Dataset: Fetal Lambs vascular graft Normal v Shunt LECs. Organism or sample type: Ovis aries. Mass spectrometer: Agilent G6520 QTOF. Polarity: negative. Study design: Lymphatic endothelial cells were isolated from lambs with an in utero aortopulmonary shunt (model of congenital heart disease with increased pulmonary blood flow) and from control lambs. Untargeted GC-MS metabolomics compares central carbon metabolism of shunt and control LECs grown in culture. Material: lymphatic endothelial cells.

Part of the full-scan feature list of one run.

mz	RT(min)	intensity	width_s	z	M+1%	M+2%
71.014	2.41	1.2e3	15	-	-	-
365.011	2.41	9.8e2	5	-	-	-
440.852	2.41	9.5e2	37	-	-	-
181.008	2.41	9.0e2	18	-	-	-
188.009	2.43	1.7e3	9	-	-	-
119.133	2.43	1.2e3	19	-	-	-
139.002	2.43	9.4e2	8	-	-	-
89.024	2.45	2.3e3	17	-	-	-
191.055	2.45	2.1e3	24	-	-	-
500.946	2.45	1.4e3	7	-	-	-
438.859	2.45	1.2e3	13	-	-	-
283.080	2.46	1.7e3	9	-	-	-
313.040	2.46	1.4e3	8	-	-	-
518.952	2.46	9.5e2	5	-	-	-
136.936	2.48	2.2e3	21	-	-	-
202.987	2.48	1.9e3	21	-	-	-
434.898	2.48	1.6e3	6	-	-	-
113.024	2.48	1.5e3	31	-	-	-
406.870	2.48	1.4e3	26	-	-	-
420.890	2.48	1.4e3	23	-	-	-
299.027	2.48	9.4e2	10	-	-	-
512.962	2.48	9.2e2	14	-	-	-
188.007	2.50	1.9e3	17	-	-	-
280.947	2.50	1.7e3	8	-	-	-
421.143	2.50	9.4e2	9	-	-	-
335.225	2.50	9.1e2	11	-	-	-
143.027	2.51	2.1e3	29	-	-	-
220.922	2.51	2.0e3	14	-	-	-
184.961	2.51	1.3e3	49	-	-	-
462.904	2.51	1.2e3	15	-	-	-
460.917	2.51	9.8e2	11	-	-	-
173.965	2.51	9.5e2	12	-	-	-
131.031	2.51	8.8e2	16	-	-	-
110.976	2.51	8.8e2	9	-	-	-
265.147	2.53	2.1e3	11	-	-	-
293.187	2.53	1.8e3	8	-	-	-
338.965	2.55	1.2e3	14	-	-	-
494.927	2.55	1.2e3	14	-	-	-
518.946	2.55	9.8e2	19	-	-	-
365.015	2.55	9.7e2	6	-	-	-
